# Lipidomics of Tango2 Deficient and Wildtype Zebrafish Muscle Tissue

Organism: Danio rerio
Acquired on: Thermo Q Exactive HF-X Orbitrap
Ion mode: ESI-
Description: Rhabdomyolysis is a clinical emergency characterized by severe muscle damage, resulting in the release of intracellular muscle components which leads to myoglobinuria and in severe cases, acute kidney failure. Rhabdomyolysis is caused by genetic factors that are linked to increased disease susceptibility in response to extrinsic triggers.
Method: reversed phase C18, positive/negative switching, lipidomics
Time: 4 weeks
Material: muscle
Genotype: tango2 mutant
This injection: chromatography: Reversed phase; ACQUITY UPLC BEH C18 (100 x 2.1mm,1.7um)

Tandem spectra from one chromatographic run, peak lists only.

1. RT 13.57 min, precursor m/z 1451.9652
**INTENSE** 152.996 277.218 279.233 281.247
**MODERATE** 238.969 294.996 312.954 413.213 415.224 440.336 458.036 612.917 709.303 783.183 833.434 835.456 837.464 1451.954

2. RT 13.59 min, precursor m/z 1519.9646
**INTENSE** 152.995 277.219 279.233
**MODERATE** 111.496 278.220 279.202 280.234 281.246 301.705 305.248 327.231 413.210 415.222 439.222 536.104 585.582 701.953 1519.964

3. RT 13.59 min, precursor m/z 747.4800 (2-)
**INTENSE** 152.995 277.218 279.233 281.249 283.266
**MODERATE** 278.218 280.237 282.250 301.659 305.248 327.233 413.211 415.224 419.257 437.266
**FAINT** 255.232 328.234 702.596

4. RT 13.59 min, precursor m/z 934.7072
**INTENSE** 281.249 395.390
**MODERATE** 110.908 380.039 436.229 470.489 477.288 516.091 612.780 702.836

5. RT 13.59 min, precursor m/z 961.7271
**INTENSE** 153.995 185.817 343.397 388.996 395.970 663.925 702.832

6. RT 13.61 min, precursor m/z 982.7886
**INTENSE** 281.249
**MODERATE** 78.958 255.235 283.265 702.874 982.789
**FAINT** 144.054 152.996

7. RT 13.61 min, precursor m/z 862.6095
**INTENSE** 60.951 213.016 221.908 301.709 363.311 689.472 708.323 708.441
**MODERATE** 70.879 82.866

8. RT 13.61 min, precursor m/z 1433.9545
**INTENSE** 152.995 267.231 277.218 279.232
**MODERATE** 183.862 241.212 265.217 281.247 413.210 415.224 525.327 545.413 599.422 654.567 708.399 708.533 795.215 814.000

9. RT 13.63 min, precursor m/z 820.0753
**INTENSE** 60.946 820.076
**MODERATE** 60.943 76.974 85.912 152.995 181.088 269.249 281.250 701.801 701.933

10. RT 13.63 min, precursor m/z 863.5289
**INTENSE** 60.951 60.954 69.995 213.014 313.372 734.452

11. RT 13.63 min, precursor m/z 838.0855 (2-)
**INTENSE** 838.086
**MODERATE** 152.995 283.265 284.268
**FAINT** 201.588 203.018 265.956 301.710 331.260 419.253 420.259 443.380 524.686 561.159 701.855 751.537 1410.890

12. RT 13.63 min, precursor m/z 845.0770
**INTENSE** 60.944 301.705 701.939 845.070
**MODERATE** 87.053 355.234

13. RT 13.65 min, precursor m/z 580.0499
**INTENSE** 580.050
**MODERATE** 367.035
**FAINT** 60.946 491.047 511.049 540.036 559.036 560.049

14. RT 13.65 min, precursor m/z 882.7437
**INTENSE** 71.013 89.024 281.249 421.407
**MODERATE** 78.958 101.024 113.023 119.034 168.042 219.050 219.075 280.264 337.312 579.104 702.686

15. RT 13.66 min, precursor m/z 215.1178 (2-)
**INTENSE** 125.872 166.993 182.859 194.987 219.055
**MODERATE** 59.385 60.594 76.216 82.735 128.995 153.128 157.863 159.042 170.944 171.102 195.006 197.119 199.124

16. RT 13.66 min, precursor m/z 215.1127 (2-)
**INTENSE** 125.872 166.992 182.859 194.987
**MODERATE** 56.774 116.994 128.995 139.416 153.128 157.863 159.041 167.009 175.000 182.150 195.005 197.117 219.038

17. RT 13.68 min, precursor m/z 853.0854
**INTENSE** 853.088
**MODERATE** 60.952 82.917 213.014 431.021 500.592 709.266 709.398 721.877

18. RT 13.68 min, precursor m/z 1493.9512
**INTENSE** 152.995 277.218 279.234
**MODERATE** 253.216 281.246 305.247 307.262 413.208 415.228 456.410 702.534 752.581 1493.946

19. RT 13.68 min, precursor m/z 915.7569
**INTENSE** 78.958 168.043 855.729
**MODERATE** 218.106 301.704 548.913 624.562 702.431

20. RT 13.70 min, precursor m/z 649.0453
**INTENSE** 649.046
**MODERATE** 435.023
**FAINT** 105.947 139.166 213.015 327.006 347.012 367.018 387.024 392.389 481.010 521.022 580.049 629.039

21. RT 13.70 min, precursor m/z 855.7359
**INTENSE** 78.958 168.043
**MODERATE** 60.947 855.736
**FAINT** 96.969 281.246 701.520

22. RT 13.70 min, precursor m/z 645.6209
**INTENSE** 645.621
**FAINT** 60.945 60.948 347.356

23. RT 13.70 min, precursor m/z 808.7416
**INTENSE** 60.945 75.008 100.039 118.050 130.051 301.704 498.419
**MODERATE** 74.024 78.958 111.095 116.035 152.995 170.812 283.263 374.899 391.361 480.405 701.752

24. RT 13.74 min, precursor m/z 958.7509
**INTENSE** 281.250
**MODERATE** 78.959 81.990 111.912 163.895 409.408 420.700 651.521 701.875

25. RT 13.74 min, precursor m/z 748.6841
**INTENSE** 78.958 152.995 277.218 279.233 281.249 283.266 284.267
**MODERATE** 60.948 83.875 278.221 280.237 282.253 303.233 305.249 307.264 327.236 637.892 701.834

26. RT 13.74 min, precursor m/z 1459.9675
**INTENSE** 152.995 277.218 279.233
**MODERATE** 169.793 265.217 267.231 281.248 301.704 305.246 413.209 415.226 468.289 608.076 702.376 702.498 828.964

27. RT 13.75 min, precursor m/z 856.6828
**INTENSE** 78.958 168.042 281.249
**MODERATE** 60.944 140.011 152.995 283.264 395.393 592.440 702.377
**FAINT** 128.902 198.842 204.186 419.748

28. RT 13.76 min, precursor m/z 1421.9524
**INTENSE** 152.995 253.217 277.218 279.234 281.249
**MODERATE** 227.202 389.209 407.219 413.210 415.225 431.217 669.459 695.466 709.600 709.743
**FAINT** 255.232 433.236 1216.999

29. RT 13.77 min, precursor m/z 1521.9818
**INTENSE** 152.995 277.217 279.234
**MODERATE** 279.202 280.237 281.248 303.233 305.249 307.263 327.232 413.210 415.223 431.221 433.235
**FAINT** 278.219 441.242 721.493 1487.339

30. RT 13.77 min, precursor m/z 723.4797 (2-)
**INTENSE** 152.995 277.218 279.233 281.249
**MODERATE** 278.221 280.237 282.253 283.265 413.210 415.227 677.669
**FAINT** 253.216 303.229 417.241 420.419 421.422 676.669 701.502

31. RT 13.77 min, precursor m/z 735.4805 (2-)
**INTENSE** 152.995 277.218 279.233 281.249
**MODERATE** 253.216 269.245 278.219 280.237 282.251 301.215 303.234 305.250 307.264 413.209 415.224
**FAINT** 281.217 417.240 934.804

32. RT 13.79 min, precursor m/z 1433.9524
**INTENSE** 152.995 214.974 215.000 267.231 277.217 279.233 281.247
**MODERATE** 157.056 212.112 241.215 265.216 267.263 279.207 280.341 413.208 415.226 431.222 855.401

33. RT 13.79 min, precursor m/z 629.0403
**INTENSE** 629.039
**FAINT** 60.951 60.954 227.254 229.034 409.060 416.032 461.002 481.008 501.017 521.023 609.036

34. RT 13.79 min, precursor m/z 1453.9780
**INTENSE** 152.995 277.218 279.233 281.249 1453.983
**MODERATE** 105.021 106.864 238.970 294.995 413.207 415.224 708.916 829.553 837.473 839.493 869.549 872.625 1404.995

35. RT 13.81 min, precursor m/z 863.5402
**INTENSE** 60.947 60.950 78.921 92.031 128.047 213.014 423.268 702.039

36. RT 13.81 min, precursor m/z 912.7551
**INTENSE** 89.024 97.954 101.024 431.244 468.175 701.572

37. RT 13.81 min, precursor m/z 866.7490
**INTENSE** 71.013 89.023 101.024 119.034 709.501
**MODERATE** 60.954 113.023 252.854 259.985 465.009 816.453

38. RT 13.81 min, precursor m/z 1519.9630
**INTENSE** 152.995 277.217 279.234
**MODERATE** 112.730 134.739 163.389 185.780 281.246 415.224 709.700 981.104 1032.324

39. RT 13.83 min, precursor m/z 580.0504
**INTENSE** 580.050
**MODERATE** 367.035
**FAINT** 60.948 392.353 471.027 491.044 511.051 540.035 559.036 560.043

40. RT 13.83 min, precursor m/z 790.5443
**INTENSE** 78.958 219.053 255.234 283.269 327.234
**MODERATE** 124.844 138.947 140.012 152.996 281.250 284.271 377.166 473.978 510.436 534.018

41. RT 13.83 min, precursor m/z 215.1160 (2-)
**INTENSE** 125.872 166.992 182.859 194.988
**MODERATE** 60.949 60.952 65.290 98.694 116.995 128.995 153.129 157.863 159.042 167.008 171.102 182.135 195.006 197.118

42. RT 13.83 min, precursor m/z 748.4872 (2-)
**INTENSE** 152.995 279.233 281.249
**MODERATE** 277.218 280.237 282.253 283.267 284.270 303.232 305.249 307.264 327.235 329.246 415.225
**FAINT** 278.219 419.258 420.260 701.558

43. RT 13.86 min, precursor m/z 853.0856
**INTENSE** 853.085
**MODERATE** 60.947 60.950 61.999 86.052 125.867 213.015 226.175 352.282 470.199 552.426 702.758

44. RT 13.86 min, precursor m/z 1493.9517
**INTENSE** 152.995 277.217 279.234 281.246 709.501
**MODERATE** 116.068 159.937 253.216 339.903 413.211 415.223 939.449 1173.343 1354.115

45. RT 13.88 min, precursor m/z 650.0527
**INTENSE** 650.051
**MODERATE** 213.014 435.024 436.028
**FAINT** 60.943 60.946 147.013 204.966 215.853 328.011 348.020 367.027 453.032

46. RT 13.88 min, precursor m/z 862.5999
**INTENSE** 60.948 127.135 213.015 265.776 295.830 367.021 546.679 701.582 847.792

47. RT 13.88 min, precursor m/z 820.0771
**INTENSE** 60.948 820.074
**MODERATE** 78.958 157.183 167.168 269.249 281.248 392.289 472.409 518.340 701.724

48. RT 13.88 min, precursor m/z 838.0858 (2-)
**INTENSE** 60.943 78.958 152.995 283.265 301.656 838.082
**MODERATE** 60.947 63.448 66.612 78.296 83.249 83.455 114.731 152.831 284.269 531.766

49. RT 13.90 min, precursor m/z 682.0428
**INTENSE** 213.014 453.034 682.043
**MODERATE** 60.948 143.011 650.052
**FAINT** 54.071 92.995 146.945 157.997 229.010 239.012 254.104 321.163 355.897

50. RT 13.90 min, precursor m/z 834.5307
**INTENSE** 152.995 283.266
**MODERATE** 60.944 78.958 245.995 293.245 307.220 419.260 440.851 702.012 710.914

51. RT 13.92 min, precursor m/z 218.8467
**INTENSE** 60.948 158.893 170.987 174.990 178.993 190.992 198.982 199.000
**MODERATE** 60.945 132.990 142.898 152.996 154.991 157.885 160.842 171.005 175.036 186.890

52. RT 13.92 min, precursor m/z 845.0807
**INTENSE** 60.943 60.946 301.707 352.096 491.208 702.264 845.074
**MODERATE** 381.846 838.200

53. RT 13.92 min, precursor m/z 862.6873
**INTENSE** 60.952 103.874 571.406 708.809 708.940
**MODERATE** 254.073

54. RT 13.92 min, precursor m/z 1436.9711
**INTENSE** 152.995 267.232 277.216 279.235
**MODERATE** 148.089 265.215 280.233 281.248 282.249 382.790 532.949 702.127

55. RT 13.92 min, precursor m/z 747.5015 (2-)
**INTENSE** 152.995 277.218 279.233 281.249 283.266
**MODERATE** 255.231 278.219 280.236 282.252 305.248 327.234 419.256 437.268 687.548 702.029
**FAINT** 417.241 539.823 1088.792

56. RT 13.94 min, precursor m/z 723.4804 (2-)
**INTENSE** 152.995 277.218 279.233 281.249
**MODERATE** 278.219 280.238 282.253 283.263 413.208 415.227 707.931
**FAINT** 157.236 248.216 253.217 301.715 307.264 417.239 1207.179

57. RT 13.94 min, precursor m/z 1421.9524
**INTENSE** 152.995 253.217 277.218 279.233 281.249 301.709 709.713
**MODERATE** 227.202 255.232 413.210 415.226

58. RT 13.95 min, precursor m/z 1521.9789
**INTENSE** 152.995 277.216 279.234
**MODERATE** 116.564 208.277 249.793 255.231 281.247 283.676 305.249 307.265 327.228 361.203 415.227 493.141 709.748 709.876

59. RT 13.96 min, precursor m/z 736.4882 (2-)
**INTENSE** 152.995 277.218 279.233 281.249 305.250
**MODERATE** 278.219 280.236 282.250 303.231 307.265 413.208 415.227
**FAINT** 255.232 306.251 308.267 309.278 708.534 708.654

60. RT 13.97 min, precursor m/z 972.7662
**INTENSE** 255.233 281.249 708.876
**MODERATE** 147.049 168.043 214.146 301.711 337.312 412.817 423.419 449.440 778.363

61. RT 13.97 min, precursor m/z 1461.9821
**INTENSE** 152.995 277.218 279.233
**MODERATE** 267.232 281.249 295.262 305.249 338.262 415.223 704.869 708.937 709.066 1157.669

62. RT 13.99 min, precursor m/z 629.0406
**INTENSE** 629.039
**FAINT** 60.949 300.703 391.880 416.031 465.454 481.006 533.253 578.041 609.033

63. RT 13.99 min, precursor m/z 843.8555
**INTENSE** 843.857
**MODERATE** 60.946 60.949 87.066 165.892 174.070 301.706 325.790 343.794 487.016 491.197 702.678 702.790

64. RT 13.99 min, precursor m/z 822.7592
**INTENSE** 75.008 100.039 118.051 130.050 219.072 498.417
**MODERATE** 72.044 105.106 170.049 219.046 277.218 284.875 315.106 365.277 365.660 391.361

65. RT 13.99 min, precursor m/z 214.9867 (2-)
**INTENSE** 125.873 166.993 182.860 194.988 219.056
**MODERATE** 60.594 67.760 78.918 96.990 116.995 128.995 153.127 157.862 159.042 164.995 175.000 195.007 197.119

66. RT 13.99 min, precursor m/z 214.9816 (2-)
**INTENSE** 125.872 166.992 182.860 194.987
**MODERATE** 60.593 81.659 116.995 128.995 153.128 157.862 159.042 171.102 175.001 186.999 195.005 197.118 219.033 219.058

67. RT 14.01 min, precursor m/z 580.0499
**INTENSE** 580.050
**MODERATE** 367.034
**FAINT** 60.951 339.750 347.027 432.023 471.031 491.048 559.034 560.043

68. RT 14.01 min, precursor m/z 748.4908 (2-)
**INTENSE** 152.995 277.218 279.233 281.249
**MODERATE** 255.232 280.234 282.251 283.268 284.269 301.217 303.232 305.247 307.266 327.234 328.236 415.226 419.257 703.388

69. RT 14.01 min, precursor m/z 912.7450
**INTENSE** 281.249
**MODERATE** 255.233 301.703 309.280 337.312 423.421 702.879
**FAINT** 66.065 78.958 87.921 139.825 139.862 140.991 168.042 252.015 329.311 449.443

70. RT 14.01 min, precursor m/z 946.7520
**INTENSE** 255.233
**MODERATE** 119.051 423.422 703.738

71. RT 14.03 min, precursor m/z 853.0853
**INTENSE** 853.085
**MODERATE** 60.953 213.015 234.130 388.854 709.416 820.957

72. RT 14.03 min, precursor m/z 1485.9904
**INTENSE** 152.996 267.232 277.216 279.233 281.247 709.374
**MODERATE** 156.163 181.069 269.247 415.228

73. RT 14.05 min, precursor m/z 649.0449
**INTENSE** 649.046
**MODERATE** 435.022
**FAINT** 60.948 147.865 213.015 250.056 301.705 347.012 367.020 387.023 397.054 419.487 440.793 472.032 580.054 629.042

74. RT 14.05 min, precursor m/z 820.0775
**INTENSE** 820.072
**MODERATE** 60.945 60.949 78.958 183.980 202.798 269.249 300.364 301.706 309.354 325.316 334.939 545.437 701.727
